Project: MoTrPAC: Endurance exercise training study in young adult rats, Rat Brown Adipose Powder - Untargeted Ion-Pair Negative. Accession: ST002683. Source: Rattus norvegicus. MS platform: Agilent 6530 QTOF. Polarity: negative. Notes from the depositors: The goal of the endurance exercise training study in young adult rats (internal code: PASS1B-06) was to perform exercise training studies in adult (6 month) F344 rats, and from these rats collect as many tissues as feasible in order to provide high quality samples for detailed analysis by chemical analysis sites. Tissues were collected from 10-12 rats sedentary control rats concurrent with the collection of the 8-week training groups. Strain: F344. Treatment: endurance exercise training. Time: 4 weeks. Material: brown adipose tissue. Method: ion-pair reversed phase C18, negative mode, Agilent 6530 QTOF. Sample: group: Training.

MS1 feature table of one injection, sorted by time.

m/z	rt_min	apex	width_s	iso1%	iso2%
1010.992	14.22	2.9e3	22	-	-
1066.994	14.22	2.9e3	31	-	-
1050.990	14.22	2.8e3	24	-	-
1068.994	14.22	2.7e3	28	-	-
988.991	14.22	2.6e3	26	-	-
996.996	14.22	2.3e3	16	-	-
486.855	14.23	1.2e4	19	-	-
911.722	14.23	1.1e4	15	10	-
316.907	14.23	6.9e3	24	-	-
1157.000	14.23	3.6e3	29	-	-
586.252	14.23	3.6e3	4	-	-
1084.998	14.23	3.5e3	21	-	-
1140.995	14.23	3.5e3	23	-	-
1159.002	14.23	3.4e3	39	-	-
1172.998	14.23	3.4e3	24	-	-
1164.998	14.23	3.3e3	29	71	103
1038.989	14.23	3.3e3	23	-	-
1061.997	14.23	3.2e3	35	-	-
1108.995	14.23	3.2e3	29	-	-
1191.002	14.23	3.2e3	36	-	-
1126.995	14.23	3.2e3	25	-	-
1120.997	14.23	3.1e3	32	-	-
1040.991	14.23	3.0e3	19	-	-
1060.995	14.23	2.9e3	25	-	-
1020.993	14.23	2.4e3	25	-	-
959.997	14.23	2.4e3	35	80	-
586.300	14.23	2.3e3	11	-	-
415.334	14.23	2.3e3	11	-	-
1002.990	14.23	2.3e3	35	-	-
943.998	14.23	2.3e3	24	-	-
130.939	14.25	1.0e4	48	-	-
979.979	14.25	9.4e3	34	37	-
1166.645	14.25	7.4e3	25	-	-
1183.001	14.25	3.5e3	30	-	-
1054.004	14.25	3.5e3	31	-	-
1111.002	14.25	3.3e3	32	-	-
1072.994	14.25	3.2e3	21	91	87
1052.991	14.25	3.2e3	27	-	-
1138.998	14.25	3.2e3	26	-	-
1096.002	14.25	3.2e3	27	-	-
1032.003	14.25	3.0e3	32	-	-
1003.997	14.25	3.0e3	30	87	-
1098.998	14.25	2.9e3	26	-	-
1042.991	14.25	2.9e3	14	-	-
1058.003	14.25	2.7e3	34	105	-
1022.991	14.25	2.6e3	18	-	-
996.987	14.25	2.4e3	30	-	-
986.991	14.25	2.4e3	25	-	-
583.256	14.25	2.3e3	4	53	-
402.279	14.25	2.2e3	26	-	-
1124.005	14.27	3.7e3	34	-	-
1151.000	14.27	3.4e3	30	87	-
1196.014	14.27	3.4e3	31	-	-
1128.994	14.27	3.3e3	20	-	-
1134.998	14.27	3.1e3	27	-	-
1188.011	14.27	3.0e3	35	-	-
1064.994	14.27	2.9e3	34	-	-
1106.009	14.27	2.9e3	39	-	-
1076.999	14.27	2.9e3	31	-	-
1186.013	14.27	2.8e3	38	-	-
971.999	14.27	2.6e3	36	-	-
910.964	14.27	2.2e3	15	-	-
434.267	14.28	6.8e3	5	35	-
992.254	14.28	4.8e3	8	45	-
484.256	14.28	4.6e3	31	35	22
1170.012	14.28	3.1e3	34	98	-
1082.003	14.28	3.1e3	40	-	-
1142.998	14.28	3.0e3	18	96	107
1026.995	14.28	2.9e3	32	-	-
1032.990	14.28	2.7e3	25	-	-
1008.986	14.28	2.6e3	7	-	-
1070.998	14.28	2.6e3	32	-	-
295.213	14.28	2.5e3	6	-	-
468.265	14.28	2.5e3	35	-	-
941.997	14.28	2.3e3	32	-	-
572.288	14.30	6.0e3	37	48	24
1037.988	14.30	4.8e3	36	-	-
1146.008	14.30	3.4e3	39	-	-
1066.004	14.30	3.2e3	33	-	-
1126.008	14.30	3.1e3	40	-	-
1022.004	14.30	3.0e3	32	-	-
1090.008	14.30	3.0e3	41	-	-
1050.011	14.30	2.9e3	25	-	-
1185.000	14.32	3.7e3	12	-	-
1197.000	14.32	3.4e3	25	-	-
1137.001	14.32	3.3e3	22	-	-
1086.006	14.32	3.3e3	36	-	-
1131.000	14.32	3.0e3	26	-	-
1036.004	14.32	3.0e3	31	-	-
1164.013	14.32	3.0e3	16	-	-
975.995	14.32	2.5e3	32	-	-
970.007	14.32	2.4e3	20	-	-
992.989	14.32	2.4e3	26	-	-
1014.993	14.32	2.4e3	33	-	-
266.200	14.33	6.0e3	5	31	-
527.293	14.33	4.5e3	4	43	-
1153.001	14.33	3.6e3	30	-	-
1169.004	14.33	3.5e3	33	-	-
1180.011	14.33	3.4e3	36	-	-
1172.013	14.33	3.3e3	43	-	-
1012.003	14.33	3.3e3	35	74	-
1180.997	14.33	3.2e3	20	-	-
1160.009	14.33	3.1e3	38	-	-
1043.997	14.33	3.1e3	28	82	-
1108.005	14.33	3.1e3	28	-	-
1192.012	14.33	3.0e3	42	-	-
1148.012	14.33	3.0e3	36	-	-
1006.005	14.33	3.0e3	26	-	-
1110.009	14.33	2.8e3	16	-	-
1020.002	14.33	2.5e3	37	-	-
1018.003	14.33	2.5e3	37	-	-
986.003	14.33	2.4e3	21	-	-
960.981	14.33	2.3e3	8	-	-
938.986	14.33	2.2e3	21	-	-
972.232	14.35	6.7e3	7	40	18
1136.014	14.35	3.2e3	30	-	-
1128.006	14.35	3.2e3	32	-	-
1158.010	14.35	3.2e3	31	-	-
1100.007	14.35	3.1e3	23	-	-
1010.000	14.35	3.1e3	36	-	-
1134.009	14.35	3.1e3	38	-	-
1174.012	14.35	3.1e3	38	-	-
1094.007	14.35	3.1e3	31	-	-
1064.004	14.35	3.1e3	37	-	-
1072.003	14.35	3.0e3	34	-	-
1146.990	14.35	2.9e3	18	-	-
965.995	14.35	2.9e3	24	-	-
998.002	14.35	2.8e3	36	-	-
1049.998	14.35	2.8e3	20	-	-
1068.002	14.35	2.8e3	27	-	-
329.194	14.35	2.8e3	6	-	-
1078.994	14.35	2.7e3	22	-	-
1133.007	14.35	2.7e3	18	-	-
295.145	14.35	2.6e3	4	-	-
968.002	14.35	2.2e3	13	-	-
389.293	14.37	5.8e3	34	-	-
744.923	14.37	4.4e3	4	-	-
544.259	14.37	3.9e3	35	47	-
1138.011	14.37	3.7e3	36	-	-
328.185	14.37	3.7e3	44	-	-
1070.006	14.37	3.6e3	27	-	-
1140.009	14.37	3.4e3	32	-	-
1104.005	14.37	3.2e3	31	-	-
1130.007	14.37	3.2e3	31	-	-
1024.001	14.37	3.2e3	28	-	-
1042.002	14.37	3.1e3	35	-	-
1029.998	14.37	3.0e3	33	-	-
1118.008	14.37	3.0e3	34	-	-
1046.993	14.37	3.0e3	31	-	-
1052.002	14.37	3.0e3	32	-	-
1078.003	14.37	2.9e3	31	-	-
1162.011	14.37	2.9e3	39	-	-
1092.008	14.37	2.9e3	43	-	-
1007.997	14.37	2.7e3	31	92	-
992.001	14.37	2.5e3	26	-	-
990.000	14.37	2.5e3	33	-	-
954.007	14.37	2.5e3	37	-	-
974.001	14.37	2.4e3	15	-	-
1185.003	14.37	2.4e3	21	-	-
933.996	14.37	2.3e3	29	68	77
949.991	14.37	2.2e3	23	-	-
435.085	14.38	8.7e3	5	-	-
605.033	14.38	7.3e3	5	-	-
774.982	14.38	5.9e3	5	-	-
690.007	14.38	5.6e3	5	-	-
859.961	14.38	4.1e3	7	-	-
1102.008	14.38	3.8e3	38	-	-
993.997	14.38	3.2e3	34	-	-
1190.012	14.38	3.2e3	27	-	-
1142.007	14.38	3.1e3	38	-	-
1055.998	14.38	3.1e3	24	-	-
1060.009	14.38	3.0e3	17	-	-
1120.006	14.38	3.0e3	35	-	-
1156.010	14.38	3.0e3	38	-	-
1016.001	14.38	2.9e3	38	-	-
929.991	14.38	2.2e3	22	-	-
520.059	14.40	8.3e3	5	-	-
440.143	14.40	5.0e3	4	-	-
585.267	14.40	4.7e3	4	-	-
307.146	14.40	4.2e3	4	-	-
567.294	14.40	4.1e3	6	47	-
755.214	14.40	3.8e3	4	-	-
1194.016	14.40	3.5e3	18	-	-
1116.006	14.40	3.3e3	42	-	-
1076.005	14.40	3.3e3	18	-	-
840.191	14.40	3.2e3	4	-	-
670.240	14.40	3.2e3	4	-	-
1132.012	14.40	3.1e3	33	-	-
1122.010	14.40	3.0e3	39	-	-
1154.010	14.40	3.0e3	21	-	-
1114.006	14.40	2.9e3	35	-	-
1095.106	14.40	2.9e3	4	-	-
1010.134	14.40	2.8e3	4	-	-
988.000	14.40	2.8e3	33	-	-
961.996	14.40	2.6e3	27	70	-
1018.272	14.40	2.5e3	7	-	-
958.000	14.40	2.4e3	34	-	-
586.306	14.40	2.3e3	8	-	-
397.125	14.40	2.2e3	4	-	-
925.992	14.40	2.2e3	21	-	-
955.997	14.40	2.2e3	41	-	-
1028.002	14.42	3.5e3	28	-	-
300.143	14.42	3.3e3	8	-	-
1084.005	14.42	3.2e3	37	-	-
1048.003	14.42	3.2e3	37	-	-
1150.011	14.42	3.1e3	37	-	-
277.136	14.42	2.8e3	11	-	-
1005.996	14.42	2.7e3	27	-	-
981.986	14.42	2.6e3	29	-	-
503.297	14.43	1.2e4	5	35	-
309.142	14.43	6.2e3	11	25	-
566.290	14.43	5.7e3	4	-	-
332.177	14.43	5.0e3	4	-	-
1168.010	14.43	3.6e3	39	-	-
1198.013	14.43	3.3e3	36	-	-
1045.999	14.43	3.3e3	23	-	-
1112.010	14.43	3.2e3	39	-	-
1040.002	14.43	2.9e3	35	-	-
1001.999	14.43	2.9e3	38	-	-
1000.000	14.43	2.7e3	27	-	-
977.992	14.43	2.6e3	29	-	-
948.236	14.45	1.0e4	6	43	18
520.268	14.45	5.7e3	6	29	-
379.142	14.45	4.9e3	8	-	-
1146.884	14.45	4.4e3	12	-	-
1088.007	14.45	3.1e3	34	-	-
1184.010	14.45	3.0e3	37	-	-
1178.007	14.45	3.0e3	23	-	-
1080.004	14.45	3.0e3	31	-	-
1164.014	14.45	2.9e3	18	-	-
1059.997	14.45	2.8e3	17	-	-
1110.005	14.45	2.8e3	17	-	-
970.217	14.45	2.6e3	8	56	-
891.964	14.47	9.9e3	10	30	-
503.361	14.47	8.0e3	5	34	-
787.219	14.47	7.8e3	8	45	18
617.271	14.47	7.6e3	6	43	21
976.941	14.47	7.2e3	9	-	-
957.167	14.47	6.4e3	9	42	-
702.246	14.47	6.2e3	8	36	-
872.195	14.47	6.1e3	8	46	-
595.291	14.47	5.7e3	8	-	-
1042.140	14.47	5.1e3	8	43	-
1127.113	14.47	4.1e3	8	51	-
1182.016	14.47	3.1e3	37	-	-
365.220	14.47	2.7e3	4	-	-
1061.915	14.48	5.7e3	10	-	-
494.312	14.48	3.5e3	32	-	-
995.992	14.48	3.0e3	21	-	-
1194.009	14.48	2.9e3	15	-	-
1013.999	14.48	2.5e3	37	-	-
985.990	14.48	2.5e3	7	-	-
1132.002	14.48	2.4e3	11	-	-
794.922	14.50	4.7e3	5	-	-
472.322	14.50	3.7e3	5	-	-
1098.006	14.50	3.4e3	38	-	-
1166.007	14.52	3.1e3	26	-	-
1034.000	14.52	2.9e3	37	-	-
1196.002	14.52	2.6e3	14	-	-
1066.274	14.53	4.6e3	5	35	-
617.254	14.53	4.2e3	4	-	-
291.185	14.53	4.1e3	4	-	-
963.992	14.53	2.4e3	26	-	-
1044.294	14.55	1.0e4	6	47	21
388.231	14.55	8.2e3	4	-	-
564.294	14.55	5.8e3	5	-	-
489.348	14.55	5.1e3	14	27	-
402.283	14.55	2.6e3	19	-	-
919.994	14.55	2.2e3	32	-	-
581.313	14.57	6.5e3	5	-	-
810.569	14.57	3.2e3	15	-	-
593.252	14.57	2.8e3	4	-	-
991.984	14.57	2.5e3	11	-	-
969.993	14.57	2.3e3	18	-	-
768.211	14.58	6.2e3	5	-	-
974.257	14.58	4.7e3	8	52	-
573.357	14.58	4.1e3	4	-	-
334.194	14.58	4.0e3	4	-	-
853.185	14.58	3.3e3	6	-	-
529.314	14.60	1.2e4	5	46	15
683.235	14.60	1.0e4	5	35	-
990.961	14.60	5.4e3	10	-	-
283.229	14.60	3.6e3	7	-	-
1075.955	14.60	3.4e3	9	-	-
1160.916	14.60	3.2e3	7	-	-
1069.993	14.60	2.7e3	14	-	-
283.253	14.60	2.6e3	21	-	-
906.983	14.60	2.3e3	26	83	-
736.033	14.62	1.1e4	10	30	14
518.252	14.62	6.2e3	6	-	-
983.969	14.62	5.6e3	24	-	-
652.060	14.62	4.8e3	8	38	-
592.310	14.62	4.3e3	5	-	-
358.191	14.62	3.6e3	6	-	-
570.311	14.62	3.0e3	17	-	-
297.234	14.62	2.6e3	9	-	-
506.332	14.62	2.5e3	6	-	-
920.309	14.62	2.3e3	4	-	-
543.351	14.63	1.2e4	4	33	-
393.159	14.63	1.1e4	6	-	-
745.443	14.63	9.6e3	4	44	-
227.194	14.63	8.3e3	5	-	-
754.496	14.63	4.7e3	4	40	-
647.307	14.63	4.6e3	8	-	-
737.414	14.63	4.2e3	4	67	-
767.425	14.63	3.5e3	5	-	-
527.308	14.63	3.1e3	6	-	-
613.302	14.63	2.9e3	5	-	-
565.314	14.63	2.7e3	7	52	-
631.288	14.63	2.6e3	9	-	-
449.102	14.63	2.6e3	8	-	-
688.201	14.63	2.5e3	4	-	-
980.461	14.63	2.4e3	5	-	-
1065.431	14.63	2.4e3	6	-	-
568.085	14.63	2.3e3	8	-	-
602.312	14.63	2.2e3	5	-	-
900.230	14.65	9.9e3	7	48	21
557.410	14.65	7.4e3	5	40	-
985.204	14.65	6.8e3	7	-	-
293.170	14.65	5.3e3	7	-	-
569.257	14.65	4.7e3	6	-	-
752.472	14.65	4.3e3	5	47	-
374.152	14.65	4.1e3	6	-	-
1155.152	14.65	3.5e3	7	70	30
1071.184	14.65	2.3e3	6	60	-
644.310	14.65	2.2e3	5	-	-
704.243	14.67	1.0e4	4	-	-
821.007	14.67	8.7e3	10	25	-
611.359	14.67	7.3e3	10	44	14
905.982	14.67	7.3e3	11	-	-
323.160	14.67	6.5e3	10	-	-
809.571	14.67	5.6e3	17	-	-
432.295	14.67	2.7e3	4	-	-
554.437	14.67	2.5e3	4	-	-
731.283	14.68	5.1e3	6	-	-
481.255	14.73	2.7e3	4	-	-
441.252	14.75	8.9e3	5	18	-
953.443	14.75	8.7e3	4	46	-
567.353	14.75	6.8e3	4	-	-
579.306	14.75	5.7e3	4	40	-
1038.420	14.75	5.1e3	4	-	-
1123.398	14.75	3.8e3	4	-	-
974.288	14.75	2.3e3	5	-	-
959.198	14.77	1.1e4	6	36	11
701.292	14.77	8.2e3	5	53	-
1044.175	14.77	6.5e3	5	39	-
1129.153	14.77	5.4e3	5	38	-
496.312	14.77	4.8e3	22	-	-
485.280	14.77	4.2e3	5	-	-
967.460	14.77	2.6e3	6	60	-
486.876	14.78	3.9e3	7	-	-
675.229	14.78	3.9e3	4	-	-
401.899	14.78	3.3e3	7	-	-
894.945	14.78	2.8e3	5	-	-
479.299	14.78	2.7e3	4	-	-
945.479	14.78	2.7e3	6	-	-
494.331	14.78	2.6e3	19	51	-
573.334	14.78	2.4e3	9	-	-
1046.347	14.78	2.2e3	7	-	-
765.245	14.80	1.2e4	4	28	-
850.222	14.80	9.3e3	4	-	-
434.238	14.80	8.7e3	4	32	-
653.246	14.80	8.3e3	5	-	-
522.303	14.80	8.0e3	6	-	-
935.201	14.80	6.3e3	4	-	-
571.854	14.80	4.8e3	7	-	-
656.832	14.80	4.2e3	6	-	-
677.291	14.80	3.6e3	5	-	-
896.340	14.80	3.0e3	5	-	-
1105.153	14.80	3.0e3	4	-	-
741.809	14.80	2.9e3	8	-	-
337.185	14.80	2.7e3	7	-	-
231.944	14.80	2.4e3	8	-	-
253.218	14.80	2.3e3	5	-	-
544.276	14.82	1.2e4	6	31	-
557.428	14.82	6.6e3	5	33	-
489.365	14.82	3.7e3	10	37	-
921.482	14.82	3.6e3	5	54	-
943.465	14.82	3.0e3	4	-	-
665.095	14.83	1.2e4	10	28	-
750.073	14.83	7.3e3	11	24	-
920.027	14.83	3.8e3	10	43	-
637.362	14.83	3.1e3	8	38	-
829.296	14.83	3.0e3	5	-	-
493.337	14.83	2.6e3	9	-	-
535.241	14.83	2.5e3	5	-	-
651.376	14.85	1.2e4	9	36	27
868.519	14.85	9.8e3	4	-	-
673.359	14.85	9.7e3	9	54	21
328.191	14.85	7.7e3	13	16	-
843.313	14.85	5.3e3	9	44	27
471.215	14.85	5.3e3	4	-	-
605.247	14.85	5.1e3	5	-	-
848.452	14.85	4.6e3	4	-	-
835.049	14.85	4.1e3	11	-	-
928.290	14.85	4.0e3	9	45	-
818.499	14.85	2.9e3	7	73	-
388.180	14.85	2.8e3	6	-	-
685.275	14.85	2.8e3	4	-	-
659.343	14.85	2.6e3	13	-	-
